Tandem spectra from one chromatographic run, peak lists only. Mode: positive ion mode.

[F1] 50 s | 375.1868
375.1868 : 999, 373.1824 : 519, 147.0761 : 395, 171.0770 : 344,
166.0816 : 337, 129.1013 : 308, 216.1309 : 298, 244.0992 : 298,
157.0633 : 294, 216.1003 : 293

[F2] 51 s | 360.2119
129.1015 : 999, 185.1608 : 980, 148.0573 : 670, 200.1271 : 416,
212.0938 : 388, 213.0663 : 379, 186.1177 : 376, 226.1161 : 364,
134.0640 : 355, 136.0737 : 343

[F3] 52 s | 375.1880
375.1851 : 999, 171.0747 : 514, 132.1013 : 469, 183.0836 : 415,
216.0997 : 415, 110.0704 : 373, 159.0833 : 348, 310.1591 : 348,
136.0373 : 338, 156.1005 : 307

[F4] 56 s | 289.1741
289.1758 : 999, 100.0724 : 429, 101.0601 : 416, 189.1224 : 409,
143.1157 : 285, 214.0896 : 259, 134.0563 : 254, 116.0674 : 235,
201.0733 : 197, 140.0716 : 194

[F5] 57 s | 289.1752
289.1761 : 999, 189.1239 : 421, 101.0598 : 314, 188.0743 : 240,
126.0894 : 236, 162.0549 : 236, 270.1101 : 215, 143.1156 : 203,
161.0576 : 187, 146.0964 : 174

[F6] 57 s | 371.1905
371.1916 : 999, 166.0861 : 165, 212.1001 : 138, 162.0529 : 122,
353.1842 : 120, 236.1063 : 103, 281.1067 : 97, 356.1821 : 91,
369.2222 : 90, 146.0956 : 86

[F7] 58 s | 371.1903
371.1927 : 999, 369.1679 : 168, 353.1798 : 167, 268.1326 : 139,
180.0967 : 137, 355.1628 : 117, 209.0933 : 111, 188.0658 : 97,
199.1812 : 96, 315.1631 : 96

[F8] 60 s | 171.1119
123.0438 : 999, 148.0379 : 522, 97.0272 : 178, 105.1292 : 152,
111.0556 : 129, 108.0370 : 127, 122.0705 : 125, 95.0579 : 123,
116.0585 : 123, 120.0800 : 121

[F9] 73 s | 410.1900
136.0735 : 999, 120.0808 : 466, 201.1220 : 384, 182.0816 : 301,
137.0707 : 275, 188.0672 : 256, 183.1073 : 230, 199.0717 : 230,
204.0809 : 211, 202.1263 : 209

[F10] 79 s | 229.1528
116.0703 : 999, 131.0446 : 173, 161.0187 : 171, 226.0261 : 169,
141.1005 : 167, 153.0485 : 167, 127.0611 : 156, 123.0459 : 151,
162.9896 : 147, 188.0738 : 147

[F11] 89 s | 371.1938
371.1903 : 999, 144.0819 : 216, 208.0964 : 181, 311.1814 : 132,
148.0639 : 129, 110.0712 : 127, 136.0726 : 127, 369.1583 : 126,
138.0513 : 115, 270.0992 : 107

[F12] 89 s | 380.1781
120.0812 : 999, 136.0761 : 226, 211.0746 : 184, 219.1450 : 184,
134.0588 : 175, 237.1255 : 171, 172.1077 : 164, 177.1033 : 160,
121.0844 : 159, 292.1294 : 158

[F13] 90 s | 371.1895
371.1907 : 999, 208.0965 : 283, 136.0757 : 179, 199.1778 : 168,
129.1040 : 163, 353.1790 : 151, 197.1604 : 137, 111.0437 : 126,
166.1234 : 124, 157.1304 : 122

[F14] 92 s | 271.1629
271.1624 : 999, 136.0762 : 397, 151.1194 : 223, 195.1117 : 223,
133.0640 : 221, 141.1039 : 221, 152.0706 : 211, 228.1171 : 207,
166.0257 : 205, 154.0867 : 201

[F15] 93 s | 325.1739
225.1203 : 999, 207.1121 : 744, 325.1747 : 722, 125.0714 : 415,
101.0601 : 304, 136.0767 : 244, 132.0790 : 229, 189.0980 : 227,
208.1196 : 224, 211.0873 : 192

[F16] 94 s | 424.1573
160.0601 : 999, 136.0723 : 804, 132.0639 : 747, 190.0712 : 721,
261.1070 : 463, 162.0747 : 432, 144.0687 : 399, 120.0818 : 330,
292.1206 : 265, 211.0821 : 263

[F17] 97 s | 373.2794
371.1901 : 999, 129.1015 : 244, 222.0890 : 120, 197.1682 : 119,
134.0682 : 116, 187.1019 : 110, 195.0107 : 106, 139.0357 : 100,
229.1473 : 98, 157.1320 : 86

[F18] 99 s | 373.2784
371.1884 : 999, 199.1775 : 499, 148.0550 : 277, 129.1046 : 270,
224.1742 : 257, 261.1483 : 257, 202.1030 : 251, 285.0312 : 199,
238.0797 : 198, 163.0604 : 188

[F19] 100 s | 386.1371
386.1392 : 999, 298.1158 : 202, 173.0912 : 201, 368.1303 : 196,
190.0557 : 192, 229.1496 : 185, 152.0743 : 173, 208.1129 : 172,
196.1011 : 169, 252.0771 : 167

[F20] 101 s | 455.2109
195.0781 : 999, 223.0711 : 820, 245.1072 : 268, 294.1408 : 248,
110.0709 : 222, 177.1028 : 216, 300.0815 : 216, 185.1654 : 209,
373.1456 : 202, 355.1934 : 188

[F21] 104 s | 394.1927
120.0802 : 999, 219.1479 : 642, 249.1537 : 334, 394.1916 : 313,
136.0747 : 295, 148.0542 : 292, 123.0423 : 286, 247.1355 : 274,
220.1510 : 255, 103.0546 : 251

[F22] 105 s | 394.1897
120.0785 : 999, 219.1437 : 451, 136.0757 : 436, 155.0138 : 221,
267.0206 : 187, 196.1070 : 185, 127.0406 : 180, 152.0631 : 172,
374.1314 : 162, 148.0627 : 150

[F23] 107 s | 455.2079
223.0677 : 999, 195.0756 : 940, 136.0728 : 311, 231.0555 : 290,
116.0677 : 284, 196.0846 : 265, 163.0415 : 241, 292.1145 : 220,
272.1455 : 214, 192.0630 : 197

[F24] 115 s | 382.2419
110.0706 : 999, 223.1551 : 375, 178.1357 : 320, 130.0867 : 261,
341.1813 : 228, 251.1499 : 226, 234.1133 : 205, 260.0972 : 204,
356.2096 : 204, 380.1728 : 200

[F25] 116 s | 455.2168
223.0694 : 999, 195.0765 : 947, 245.1138 : 347, 116.0713 : 293,
136.0764 : 286, 156.0769 : 252, 159.0749 : 206, 229.1534 : 190,
185.1626 : 186, 196.0717 : 186

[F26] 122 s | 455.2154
223.0685 : 999, 195.0734 : 679, 224.0671 : 523, 245.1139 : 441,
129.1011 : 328, 167.0856 : 270, 120.0821 : 266, 116.0704 : 264,
196.0786 : 255, 232.1375 : 245

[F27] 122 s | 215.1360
144.0801 : 999, 143.0713 : 233, 136.0758 : 226, 130.0625 : 173,
127.0539 : 162, 168.0528 : 156, 169.0758 : 138, 155.0646 : 130,
128.0504 : 120, 117.0718 : 116

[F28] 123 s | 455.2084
223.0700 : 999, 195.0756 : 431, 245.1120 : 372, 294.1442 : 333,
136.0743 : 268, 345.2310 : 257, 166.0486 : 194, 129.1025 : 182,
210.0868 : 169, 116.0666 : 163

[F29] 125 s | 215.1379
144.0791 : 999, 143.0735 : 200, 126.0841 : 177, 134.1045 : 175,
145.0859 : 160, 172.0811 : 151, 155.0344 : 142, 151.0292 : 137,
136.0798 : 128, 130.0599 : 126

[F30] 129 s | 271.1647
271.1617 : 999, 154.0833 : 307, 129.0997 : 202, 171.1100 : 177,
130.0624 : 165, 136.0770 : 123, 147.0422 : 119, 101.0625 : 104,
175.0590 : 103, 137.0758 : 102

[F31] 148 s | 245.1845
197.0701 : 999, 215.0805 : 407, 198.0745 : 334, 170.0591 : 324,
144.0461 : 218, 169.0770 : 145, 230.0732 : 145, 216.0806 : 138,
132.0996 : 133, 200.1638 : 126

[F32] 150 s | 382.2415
223.1535 : 999, 178.1316 : 815, 110.0714 : 790, 162.0895 : 773,
165.0534 : 498, 251.1506 : 443, 129.1017 : 435, 231.1005 : 416,
193.1035 : 399, 139.0359 : 377

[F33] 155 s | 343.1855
343.1830 : 999, 200.1367 : 380, 129.1026 : 347, 138.0936 : 341,
198.1133 : 325, 187.1100 : 323, 120.0804 : 317, 132.0999 : 305,
163.0394 : 301, 152.0693 : 280

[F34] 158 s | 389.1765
389.1766 : 999, 215.1336 : 116, 136.0713 : 97, 129.1020 : 94,
223.0616 : 88, 120.0824 : 82, 155.0640 : 80, 116.0705 : 75,
231.1674 : 71, 387.1871 : 66

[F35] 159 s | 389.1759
389.1767 : 999, 136.0764 : 123, 188.0690 : 71, 120.0796 : 66,
134.0290 : 59, 187.1116 : 59, 370.1318 : 53, 156.1149 : 53,
162.1012 : 53, 211.1101 : 52

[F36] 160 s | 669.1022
559.0447 : 999, 563.0405 : 812, 561.0387 : 746, 445.0838 : 639,
403.0995 : 516, 638.0934 : 485, 593.1043 : 466, 372.0849 : 464,
447.0815 : 455, 669.0997 : 447

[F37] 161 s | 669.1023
561.0483 : 999, 559.0410 : 799, 427.0775 : 550, 403.0989 : 514,
560.0421 : 493, 669.1050 : 443, 563.0544 : 441, 91.0545 : 438,
639.0901 : 437, 384.0870 : 424

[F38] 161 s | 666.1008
559.0468 : 999, 561.0432 : 617, 558.0410 : 531, 560.0392 : 478,
594.1054 : 396, 637.0803 : 391, 401.0923 : 353, 419.0986 : 343,
428.0746 : 330, 375.0963 : 326

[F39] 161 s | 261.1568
120.0798 : 999, 146.0598 : 317, 110.0685 : 308, 187.0936 : 304,
135.0874 : 295, 162.0511 : 271, 158.0616 : 228, 157.0950 : 222,
103.0542 : 198, 136.0728 : 198

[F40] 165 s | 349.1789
349.1796 : 999, 143.1171 : 100, 136.0751 : 86, 173.1304 : 79,
149.0713 : 68, 164.1070 : 68, 129.0982 : 60, 166.0867 : 55,
249.1167 : 54, 180.0956 : 51

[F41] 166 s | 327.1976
325.1812 : 999, 210.1098 : 636, 120.0796 : 432, 215.1328 : 429,
207.1082 : 391, 110.0684 : 340, 229.1524 : 333, 164.1053 : 329,
230.1072 : 290, 307.1744 : 286

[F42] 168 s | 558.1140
200.1365 : 999, 230.1111 : 932, 228.1330 : 497, 231.1109 : 486,
91.0523 : 326, 454.1077 : 324, 500.1006 : 234, 217.1174 : 220,
422.0597 : 220, 214.1135 : 218

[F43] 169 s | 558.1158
200.1357 : 999, 230.1105 : 726, 228.1294 : 253, 231.1108 : 234,
201.1272 : 213, 158.0941 : 206, 329.1766 : 185, 422.0565 : 178,
201.1382 : 154, 215.1315 : 144

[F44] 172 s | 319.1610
319.1622 : 999, 219.1103 : 775, 119.0590 : 369, 220.1141 : 236,
120.0796 : 203, 203.0831 : 170, 175.0860 : 169, 113.0658 : 149,
129.1034 : 144, 226.0843 : 122

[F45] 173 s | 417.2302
110.0703 : 999, 143.1160 : 970, 201.1190 : 729, 187.1420 : 726,
141.0634 : 692, 171.1140 : 591, 223.1517 : 482, 159.0775 : 480,
247.1236 : 471, 102.0540 : 451

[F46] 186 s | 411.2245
136.0761 : 999, 120.0834 : 715, 409.1988 : 596, 187.1047 : 559,
99.0471 : 401, 129.1025 : 390, 250.1174 : 388, 146.0601 : 380,
158.0924 : 351, 259.1033 : 345

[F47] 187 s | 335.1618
235.1077 : 999, 335.1611 : 846, 135.0557 : 200, 191.9295 : 158,
91.0548 : 150, 236.1129 : 124, 136.0761 : 120, 120.0792 : 119,
170.9196 : 116, 172.9199 : 114

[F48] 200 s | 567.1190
327.0927 : 999, 256.0742 : 848, 239.1093 : 806, 268.0766 : 767,
120.0771 : 716, 211.0748 : 716, 283.1003 : 640, 300.0649 : 557,
255.0671 : 555, 196.0646 : 550

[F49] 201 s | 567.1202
283.0991 : 999, 212.0858 : 933, 327.0888 : 809, 239.1095 : 730,
196.0654 : 685, 211.0763 : 664, 256.0760 : 596, 224.0847 : 516,
268.0762 : 452, 314.0851 : 437

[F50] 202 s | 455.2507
136.0776 : 999, 229.1515 : 431, 120.0825 : 417, 133.0867 : 391,
111.0454 : 356, 187.1080 : 306, 373.1287 : 302, 133.0650 : 300,
196.1478 : 297, 99.0457 : 281

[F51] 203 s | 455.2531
136.0755 : 999, 453.2025 : 821, 249.1333 : 483, 229.1531 : 477,
249.1602 : 477, 132.0677 : 404, 99.0456 : 377, 155.0720 : 340,
187.1073 : 338, 156.0790 : 330

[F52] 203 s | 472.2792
155.0710 : 999, 455.2471 : 983, 133.0858 : 676, 215.1359 : 663,
111.0436 : 657, 99.0434 : 607, 360.1410 : 485, 143.1175 : 466,
229.1533 : 459, 129.0531 : 430

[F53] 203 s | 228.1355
181.0768 : 999, 199.0883 : 630, 154.0658 : 512, 182.0802 : 175,
155.0656 : 91, 200.0913 : 90, 180.0683 : 86, 153.0614 : 61,
127.0551 : 37, 209.0760 : 35

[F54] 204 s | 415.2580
133.0858 : 999, 177.1137 : 777, 199.1056 : 440, 247.1128 : 410,
120.0805 : 388, 181.1134 : 325, 290.1412 : 311, 261.1245 : 300,
159.1161 : 288, 201.1234 : 278

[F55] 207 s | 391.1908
391.1909 : 999, 273.1263 : 733, 291.1342 : 129, 274.1288 : 117,
136.0783 : 86, 120.0811 : 83, 173.0741 : 64, 245.1309 : 62,
275.1315 : 41, 129.1025 : 40

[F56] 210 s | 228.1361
181.0767 : 999, 199.0870 : 624, 154.0668 : 546, 121.1042 : 311,
182.0783 : 262, 200.0869 : 225, 163.1115 : 202, 155.0712 : 201,
131.0878 : 185, 105.0713 : 147

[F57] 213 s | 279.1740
120.0821 : 999, 166.0884 : 201, 143.0708 : 125, 173.1085 : 121,
103.0554 : 111, 146.0657 : 104, 106.0658 : 101, 205.0901 : 98,
279.1699 : 98, 110.0705 : 98

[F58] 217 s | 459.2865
133.0877 : 999, 177.1131 : 526, 201.1215 : 182, 283.0999 : 158,
187.1100 : 149, 199.1825 : 139, 325.1170 : 137, 229.1194 : 136,
110.0736 : 126, 217.0875 : 120

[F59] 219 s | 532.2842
156.0129 : 999, 136.0785 : 794, 215.1394 : 651, 285.0194 : 632,
189.1241 : 570, 199.1840 : 486, 201.1286 : 434, 187.1445 : 417,
159.0813 : 412, 213.0848 : 408

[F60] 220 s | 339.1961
196.0989 : 999, 197.0847 : 343, 136.0767 : 179, 181.0986 : 167,
164.0719 : 152, 126.0932 : 107, 163.0877 : 95, 137.0625 : 85,
151.0764 : 85, 137.0828 : 52

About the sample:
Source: Homo sapiens
Mass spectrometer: maXis
Study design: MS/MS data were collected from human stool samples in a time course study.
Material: stool
Method: maXis instrument, MS/MS
Data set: Human Stool Study from Human Stool
Keywords: Human, Time Course, Stool
